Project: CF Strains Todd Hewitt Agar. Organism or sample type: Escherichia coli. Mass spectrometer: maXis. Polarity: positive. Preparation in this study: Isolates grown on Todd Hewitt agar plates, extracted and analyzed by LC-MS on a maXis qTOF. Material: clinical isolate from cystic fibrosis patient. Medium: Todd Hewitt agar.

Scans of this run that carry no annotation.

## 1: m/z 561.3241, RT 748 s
#Peak m/z	height
90.981	13
146.932	13
158.964	13
199.138	11
217.043	14
276.026	14
320.282	12
357.140	13
373.170	12
380.223	13
525.332	13
559.380	49
559.519	46
561.323	100

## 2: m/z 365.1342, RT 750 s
#Peak m/z	height
90.975	53
109.109	41
147.064	61
159.047	47
177.075	37
181.124	42
183.192	34
184.891	100
226.953	55
276.981	66
307.871	37
324.312	36
335.202	42
363.146	41

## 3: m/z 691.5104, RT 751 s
#Peak m/z	height
115.076	5
181.081	4
253.094	4
467.259	6
549.495	5
551.496	7
577.371	6
579.384	14
580.391	9
591.367	6
633.439	4
689.496	29
689.815	4
691.512	100

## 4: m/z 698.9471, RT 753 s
#Peak m/z	height
99.083	62
117.091	58
186.119	62
203.130	69
233.170	98
371.234	63
395.238	67
532.400	59
554.509	57
575.126	59
581.571	62
645.389	68
695.611	92
696.635	100

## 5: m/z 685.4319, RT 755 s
#Peak m/z	height
65.977	15
117.094	14
179.029	24
200.130	13
209.161	17
239.053	17
241.068	21
242.069	28
297.129	19
410.274	14
577.367	19
683.425	27
683.632	15
685.430	100

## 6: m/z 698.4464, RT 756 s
#Peak m/z	height
117.093	52
206.139	72
244.167	42
272.202	32
311.287	46
312.293	34
492.037	34
507.148	34
525.492	34
641.502	32
645.356	35
669.473	34
695.583	45
698.448	100

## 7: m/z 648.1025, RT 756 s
#Peak m/z	height
117.092	25
137.135	21
175.132	22
186.122	34
203.125	31
226.957	20
233.174	26
244.160	21
409.260	28
452.293	21
504.324	28
621.412	22
646.423	33
648.097	100

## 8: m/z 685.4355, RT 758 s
#Peak m/z	height
114.842	12
115.080	12
176.066	11
186.124	11
197.076	11
221.045	17
241.071	21
272.777	11
313.197	14
459.279	11
609.385	11
623.486	11
683.429	35
685.432	100

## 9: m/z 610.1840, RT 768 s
#Peak m/z	height
149.043	45
239.095	70
240.097	21
283.260	34
285.009	55
287.005	23
299.062	65
301.059	26
344.977	25
355.070	100
356.069	89
357.067	31
415.036	27
418.995	31

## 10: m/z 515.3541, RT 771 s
#Peak m/z	height
88.073	15
133.087	17
157.088	18
242.168	18
242.930	15
256.302	15
257.265	18
314.250	20
330.077	16
469.308	20
470.970	18
512.505	19
513.411	17
515.350	100

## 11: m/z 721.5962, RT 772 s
#Peak m/z	height
175.133	47
186.123	28
200.121	28
203.125	43
215.146	32
247.825	30
261.169	27
311.290	40
345.218	33
409.768	49
466.822	32
537.394	33
577.522	48
721.593	100

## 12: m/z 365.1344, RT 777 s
#Peak m/z	height
168.990	100
184.187	63
199.962	53
210.120	72
266.941	46
309.133	39
311.009	49
317.291	37
324.327	58
349.325	42
355.089	30
362.776	80
363.155	76

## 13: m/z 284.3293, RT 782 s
#Peak m/z	height
118.068	7
129.052	7
146.015	8
146.058	32
147.068	10
174.053	13
175.063	46
176.066	10
186.055	100
187.056	11
188.070	15
200.068	21
202.083	10
214.085	9

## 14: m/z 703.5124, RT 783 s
#Peak m/z	height
161.019	15
177.107	15
286.143	34
322.165	18
350.155	31
416.270	15
434.283	19
462.282	25
563.509	18
591.381	25
592.408	22
701.624	16
701.930	15
703.515	100

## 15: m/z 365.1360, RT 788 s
#Peak m/z	height
65.018	59
90.981	59
158.964	100
161.013	53
172.983	37
184.890	49
209.789	45
252.065	35
273.131	41
308.082	50
314.987	51
317.819	42
324.349	40
352.110	38

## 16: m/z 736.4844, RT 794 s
#Peak m/z	height
120.966	42
158.964	18
164.009	100
270.979	16
430.908	17
575.498	19
577.515	33
597.488	43
598.491	24
599.499	19
695.464	21
697.476	29
734.461	36
736.485	46

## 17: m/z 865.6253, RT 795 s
#Peak m/z	height
95.086	21
98.990	18
216.925	18
226.953	21
301.111	27
354.899	17
359.946	16
532.805	15
563.493	15
563.523	17
565.520	100
566.521	46
736.495	15
865.628	44

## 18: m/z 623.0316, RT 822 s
#Peak m/z	height
84.051	46
129.099	40
350.917	41
367.421	43
384.363	46
431.521	42
435.520	40
439.190	37
484.592	37
494.214	37
501.373	37
510.854	42
531.823	41
623.030	100

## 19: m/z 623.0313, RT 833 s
#Peak m/z	height
265.971	28
274.926	29
287.923	27
302.939	31
345.941	32
371.966	28
395.958	28
397.312	30
401.886	32
413.986	34
540.006	41
558.015	38
620.333	32
623.034	100
